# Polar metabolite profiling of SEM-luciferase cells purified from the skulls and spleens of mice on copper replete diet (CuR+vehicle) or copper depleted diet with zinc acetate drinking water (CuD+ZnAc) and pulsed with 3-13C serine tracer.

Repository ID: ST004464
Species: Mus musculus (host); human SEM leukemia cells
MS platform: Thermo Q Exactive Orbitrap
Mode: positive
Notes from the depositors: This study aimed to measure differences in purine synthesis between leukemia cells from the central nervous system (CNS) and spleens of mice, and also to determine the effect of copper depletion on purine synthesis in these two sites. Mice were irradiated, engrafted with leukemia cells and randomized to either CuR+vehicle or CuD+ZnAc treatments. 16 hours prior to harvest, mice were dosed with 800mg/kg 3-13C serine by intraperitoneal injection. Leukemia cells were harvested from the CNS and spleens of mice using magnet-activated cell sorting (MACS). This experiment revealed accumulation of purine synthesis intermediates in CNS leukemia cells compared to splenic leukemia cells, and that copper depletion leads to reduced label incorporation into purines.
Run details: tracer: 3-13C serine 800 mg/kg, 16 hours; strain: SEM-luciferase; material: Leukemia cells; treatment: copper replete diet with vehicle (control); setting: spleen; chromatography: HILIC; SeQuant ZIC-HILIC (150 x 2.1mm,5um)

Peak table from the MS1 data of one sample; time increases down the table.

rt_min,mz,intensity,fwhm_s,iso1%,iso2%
7.24,328.971,1.9e5,7,-,-
7.24,160.180,1.4e5,18,-,-
7.26,247.134,4.9e5,18,-,-
7.26,228.051,3.9e5,32,-,-
7.26,666.098,3.8e5,17,-,-
7.26,334.965,3.4e5,21,-,-
7.26,205.189,2.8e5,47,-,-
7.26,326.975,2.6e5,14,-,-
7.26,297.123,2.4e5,76,-,-
7.26,253.142,1.7e5,9,-,-
7.26,472.211,1.7e5,32,-,-
7.26,292.997,1.6e5,7,-,-
7.28,332.061,1.3e6,15,-,-
7.28,158.165,6.9e5,86,-,-
7.28,117.113,6.4e5,10,-,-
7.28,292.106,4.2e5,16,-,-
7.28,153.090,4.0e5,15,-,-
7.28,236.145,2.5e5,14,-,-
7.28,260.153,2.4e5,20,-,-
7.28,346.108,2.3e5,20,-,-
7.28,278.125,2.3e5,10,-,-
7.28,390.095,2.2e5,14,-,-
7.28,336.964,2.1e5,13,-,-
7.28,126.066,1.3e5,12,-,-
7.30,367.075,5.2e5,64,-,-
7.30,174.087,3.0e5,13,-,-
7.30,250.045,1.8e5,11,-,-
7.30,280.153,1.6e5,9,-,-
7.32,205.066,1.3e6,10,-,-
7.32,214.030,1.2e6,9,-,-
7.32,256.088,1.0e6,14,-,-
7.32,401.192,9.3e5,14,21,-
7.32,168.068,8.4e5,53,-,-
7.32,308.122,6.7e5,14,-,-
7.32,322.093,5.9e5,10,-,-
7.32,188.175,5.7e5,46,-,-
7.32,239.135,4.4e5,21,-,-
7.32,276.186,4.4e5,77,-,-
7.32,397.052,4.3e5,13,-,-
7.32,250.982,3.5e5,15,-,-
7.32,119.085,1.9e5,43,-,-
7.32,128.143,1.8e5,54,-,-
7.32,219.054,1.6e5,7,-,-
7.34,244.185,1.2e6,84,18,-
7.34,88.075,1.1e6,89,-,-
7.34,234.072,6.0e5,29,-,-
7.34,237.103,5.9e5,14,-,-
7.34,200.102,5.4e5,21,-,-
7.34,719.986,5.1e5,19,-,-
7.34,230.023,4.7e5,14,-,-
7.34,229.114,3.1e5,22,-,-
7.34,383.380,2.6e5,10,-,-
7.34,89.107,2.2e5,31,-,-
7.34,230.109,1.9e5,6,-,-
7.34,196.060,1.9e5,15,-,-
7.34,280.092,1.5e5,16,-,-
7.34,142.122,1.4e5,21,-,-
7.36,336.312,5.2e5,22,-,-
7.36,717.989,4.9e5,15,-,-
7.36,277.093,3.6e5,13,-,-
7.36,347.042,3.4e5,15,-,-
7.36,273.050,3.3e5,5,-,-
7.36,194.084,2.4e5,13,-,-
7.36,340.992,2.3e5,11,-,-
7.36,254.063,2.0e5,24,-,-
7.36,179.063,1.9e5,66,-,-
7.36,387.070,1.9e5,29,-,-
7.36,71.939,1.8e5,59,-,-
7.36,813.653,1.7e5,13,-,-
7.38,202.034,8.1e5,10,-,-
7.38,227.099,6.4e5,25,-,-
7.38,202.070,5.9e5,15,-,-
7.38,225.069,5.1e5,13,-,-
7.38,245.107,4.1e5,22,-,-
7.38,174.075,3.9e5,15,-,-
7.38,319.050,3.8e5,10,-,-
7.38,220.079,3.8e5,17,-,-
7.38,301.041,3.6e5,10,-,-
7.38,87.091,2.5e5,35,-,-
7.38,295.016,2.3e5,18,-,-
7.38,260.069,1.7e5,46,-,-
7.38,124.039,1.7e5,11,-,-
7.40,375.179,1.1e6,16,-,-
7.40,291.059,1.1e6,9,-,-
7.40,250.086,9.9e5,17,-,-
7.40,112.087,9.6e5,9,-,-
7.40,190.034,5.6e5,14,-,-
7.40,396.373,5.1e5,17,-,-
7.40,115.039,5.0e5,14,-,-
7.40,293.075,4.8e5,11,-,-
7.40,191.065,4.0e5,17,-,-
7.40,317.168,3.9e5,11,-,-
7.40,208.043,3.8e5,13,-,-
7.40,111.007,3.6e5,13,-,-
7.40,166.070,3.6e5,16,-,-
7.40,241.125,3.6e5,17,-,-
7.40,192.107,3.4e5,9,-,-
7.40,201.086,3.4e5,14,-,-
7.40,192.086,3.1e5,14,-,-
7.40,314.073,3.0e5,15,-,-
7.40,330.116,2.7e5,13,-,-
7.40,296.086,2.5e5,6,-,-
7.40,227.052,2.4e5,8,-,-
7.40,713.996,2.4e5,9,-,-
7.40,144.029,2.4e5,9,-,-
7.40,137.065,1.9e5,30,-,-
7.42,209.075,8.9e5,15,-,-
7.42,345.029,6.8e5,9,-,-
7.42,248.107,5.9e5,10,-,-
7.42,715.992,5.3e5,15,-,-
7.42,207.075,5.0e5,11,-,-
7.42,203.055,4.7e5,13,-,-
7.42,342.989,4.1e5,13,-,-
7.42,243.043,3.6e5,11,-,-
7.42,344.986,3.5e5,13,-,-
7.42,118.122,2.6e5,17,-,-
7.42,283.069,2.3e5,10,-,-
7.42,340.332,2.1e5,7,-,-
7.42,142.049,2.1e5,18,-,-
7.44,323.050,1.3e6,11,-,-
7.44,181.037,9.1e5,26,-,-
7.44,146.044,8.2e5,16,-,-
7.44,261.053,2.8e5,15,-,-
7.44,169.169,2.1e5,82,-,-
7.44,269.203,1.7e5,10,-,-
7.46,210.059,1.1e6,14,-,-
7.46,156.028,7.2e5,13,-,-
7.46,413.983,6.2e5,6,-,-
7.46,177.086,4.4e5,15,-,-
7.46,147.028,4.0e5,9,-,-
7.46,75.100,3.1e5,84,-,-
7.47,450.021,1.4e6,25,-,-
7.47,605.027,1.2e6,17,-,-
7.47,86.096,6.5e5,6,-,-
7.47,289.031,6.1e5,15,-,-
7.47,177.039,6.0e5,13,-,-
7.47,357.065,3.8e5,15,-,-
7.47,81.033,3.0e5,10,-,-
7.49,279.035,9.8e5,11,-,-
7.49,165.018,2.1e5,18,-,-
7.51,122.096,1.1e6,71,-,-
7.51,323.978,6.1e5,9,-,-
7.51,200.164,3.7e5,87,-,-
7.51,171.076,2.8e5,20,-,-
7.53,554.023,1.3e6,21,-,-
7.53,376.101,1.0e6,8,-,-
7.53,433.068,7.6e5,9,-,-
7.53,90.091,6.8e5,33,-,-
7.53,293.028,4.6e5,7,-,-
7.55,395.025,1.1e6,24,-,-
7.55,86.096,1.1e6,6,-,-
7.55,389.037,1.1e6,21,-,-
7.55,452.018,3.3e5,15,-,-
7.57,710.037,9.9e5,17,-,-
7.57,359.940,7.3e5,13,-,-
7.57,79.229,6.8e5,26,-,-
7.57,339.032,5.8e5,6,-,-
7.57,603.031,5.7e5,15,-,-
7.57,609.023,5.6e5,8,-,-
7.57,79.449,5.3e5,18,-,-
7.57,115.050,5.0e5,34,-,-
7.57,361.937,4.8e5,7,-,-
7.57,79.672,3.3e5,14,-,-
7.59,71.072,1.2e6,19,-,-
7.59,553.024,1.1e6,11,-,-
7.59,132.083,1.0e6,7,-,-
7.59,551.027,9.8e5,14,-,-
7.59,410.051,9.7e5,35,-,-
7.59,258.072,8.7e5,7,-,-
7.59,363.069,8.6e5,13,-,-
7.59,323.967,8.1e5,10,-,-
7.59,723.018,7.9e5,15,-,-
7.59,344.025,6.4e5,17,-,-
7.59,79.007,5.7e5,21,-,-
7.59,79.006,4.8e5,19,-,-
7.61,114.054,1.4e6,19,-,-
7.61,660.029,8.5e5,15,-,-
7.61,556.020,5.7e5,7,-,-
7.63,658.032,7.8e5,9,-,-
7.63,79.451,5.7e5,19,-,-
7.65,607.025,1.3e6,9,-,-
7.65,495.033,1.2e6,21,-,-
7.65,458.097,8.5e5,11,-,-
7.65,79.227,6.6e5,19,-,-
7.66,526.164,1.4e6,7,-,-
7.66,146.164,9.3e5,8,-,-
7.66,258.161,7.5e5,11,-,-
7.66,132.035,6.8e5,15,-,-
7.66,178.122,6.5e5,17,-,-
7.66,132.117,6.1e5,18,-,-
7.70,240.095,1.1e6,17,-,-
7.70,441.106,6.6e5,30,-,-
7.72,337.077,7.7e5,22,-,-
7.72,103.058,7.1e5,16,-,-
7.72,318.062,5.4e5,8,-,-
7.74,91.713,7.9e5,13,-,-
7.76,258.052,1.2e6,10,-,-
7.76,469.169,1.2e6,17,-,-
7.76,232.087,7.3e5,14,-,-
7.76,91.713,5.9e5,23,-,-
